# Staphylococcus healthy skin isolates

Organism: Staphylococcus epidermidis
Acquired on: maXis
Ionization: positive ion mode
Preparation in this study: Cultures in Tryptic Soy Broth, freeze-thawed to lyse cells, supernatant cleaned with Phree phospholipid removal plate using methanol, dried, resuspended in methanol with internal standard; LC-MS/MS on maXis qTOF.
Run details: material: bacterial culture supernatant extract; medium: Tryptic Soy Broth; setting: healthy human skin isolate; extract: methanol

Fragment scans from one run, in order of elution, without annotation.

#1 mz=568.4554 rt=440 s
**large (above 25% of base peak)** 311.2905 312.2917 368.3531 369.3454
**medium (5-25%)** 246.8841 250.8005 267.0016 286.1956 311.2184 312.1352 370.3647 375.1133 525.3090 527.2845 564.4575 565.5256
**small (below 5%)** 369.0409

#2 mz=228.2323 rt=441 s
**large (above 25% of base peak)** 228.2359
**medium (5-25%)** 103.0826 116.0696 181.0947 188.0781

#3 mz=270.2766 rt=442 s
**large (above 25% of base peak)** 97.0943 100.0780 228.2274

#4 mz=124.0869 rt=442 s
**large (above 25% of base peak)** 124.0857
**medium (5-25%)** 115.9671

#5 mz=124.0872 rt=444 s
**large (above 25% of base peak)** 124.0862
**medium (5-25%)** 115.9669

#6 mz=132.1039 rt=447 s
**large (above 25% of base peak)** 132.1031
**medium (5-25%)** 85.0489 86.0786 86.0981 87.0957

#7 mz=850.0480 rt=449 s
**large (above 25% of base peak)** 807.9969
**medium (5-25%)** 284.1602 299.9080 312.9180 319.9323 333.9637 391.9227 451.9436 506.2547 563.9656 613.8848 655.8728 655.9370 664.3867 675.9873 808.9112 808.9703 809.0232

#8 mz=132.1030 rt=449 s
**large (above 25% of base peak)** 86.0934 132.1016

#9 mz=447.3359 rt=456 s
**large (above 25% of base peak)** 111.1202 125.1353 301.1163 302.1179
**medium (5-25%)** 83.0827 93.0752 95.0852 98.9747 129.1048 132.0794 137.1297 207.1992 225.2253 246.1335 293.2862 299.2546 369.3485 429.4139

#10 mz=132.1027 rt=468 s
**large (above 25% of base peak)** 132.0995
**medium (5-25%)** 95.0773 103.0507

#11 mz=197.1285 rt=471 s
**large (above 25% of base peak)** 197.1256
**medium (5-25%)** 126.2435 170.1343 190.9756

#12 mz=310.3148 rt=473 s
**large (above 25% of base peak)** 310.3109
**medium (5-25%)** 93.0689 95.0804 97.1015 106.0479 177.1681 237.2263 240.2350 249.1125 254.2104 270.2650 270.2888 271.2647 275.2742 289.2831 293.2255 293.2632 294.2932

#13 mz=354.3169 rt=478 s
**large (above 25% of base peak)** 95.0138 313.2949 331.3033 354.3203
**medium (5-25%)** 99.0597 147.0838 269.2630 314.2886 314.3661 329.9365 331.1941 332.2662 332.3059 332.3329

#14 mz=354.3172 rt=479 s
**large (above 25% of base peak)** 331.3048 354.3154
**medium (5-25%)** 244.0685 308.9296 313.2408 313.2904 314.3056 331.2048 331.2693 332.3062 333.3121 349.3146

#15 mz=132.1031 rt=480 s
**large (above 25% of base peak)** 132.1044
**medium (5-25%)** 86.0951 87.1048 108.5155

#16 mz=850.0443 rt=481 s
**large (above 25% of base peak)** 808.0018 850.0339
**medium (5-25%)** 225.2224 299.9275 426.1267 431.8985 461.9927 471.8933 543.9625 563.9650 583.9438 593.5336 621.0123 675.9834 807.2466 809.0080 844.7927 847.4952

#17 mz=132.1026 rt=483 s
**large (above 25% of base peak)** 86.0980 132.1021

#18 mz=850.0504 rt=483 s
**large (above 25% of base peak)** 807.9998 850.0407
**medium (5-25%)** 162.9797 205.9730 245.9378 246.9234 268.0076 307.9851 319.9096 370.8682 514.9749 543.9473 551.5111 564.9505 583.9484 679.2540 807.8928 808.9758

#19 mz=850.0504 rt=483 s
**large (above 25% of base peak)** 299.9340 808.0067 809.0165
**medium (5-25%)** 215.9737 229.1608 245.9400 247.9350 300.7907 302.1205 319.8248 359.9128 565.4965 655.9831 675.9943 677.0049 750.8212 807.7720 807.8875

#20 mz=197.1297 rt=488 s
**large (above 25% of base peak)** 197.1322
**medium (5-25%)** 86.0998 98.0593 169.1217

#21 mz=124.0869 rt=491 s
**large (above 25% of base peak)** 124.0880
**medium (5-25%)** 123.9642 124.0644

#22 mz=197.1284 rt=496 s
**large (above 25% of base peak)** 197.1308
**medium (5-25%)** 109.1052

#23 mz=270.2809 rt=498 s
**large (above 25% of base peak)** 270.2770
**medium (5-25%)** 188.1189

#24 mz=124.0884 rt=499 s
**large (above 25% of base peak)** 124.0896
**medium (5-25%)** 123.0925
**small (below 5%)** 124.2311

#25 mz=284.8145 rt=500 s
**large (above 25% of base peak)** 214.1920 247.1304 265.1842 283.2956 284.8123

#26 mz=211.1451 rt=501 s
**large (above 25% of base peak)** 211.1467
**medium (5-25%)** 86.0967 183.1427 194.1644

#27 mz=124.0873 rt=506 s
**large (above 25% of base peak)** 124.0873
**medium (5-25%)** 123.0866
**small (below 5%)** 124.2278 124.5610

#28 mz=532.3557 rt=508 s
**large (above 25% of base peak)** 249.0640 417.2569 473.3179
**medium (5-25%)** 201.1021 293.1743 305.1086 306.8448 307.0953 361.1510 361.1947 362.1978 418.2633 419.2649 473.2142 474.3209 475.3047
**small (below 5%)** 249.2667 413.4084

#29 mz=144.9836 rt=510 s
**large (above 25% of base peak)** 121.9656 144.9855
**medium (5-25%)** 103.9525 118.0562 121.9468 131.9664

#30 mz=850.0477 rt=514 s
**large (above 25% of base peak)** 451.9608 807.9814 808.9891
**medium (5-25%)** 227.8901 247.9353 259.9486 299.9145 301.1081 317.9377 321.9124 391.9380 431.9579 469.0034 563.9653 583.9736 635.9805 655.9700 850.0366
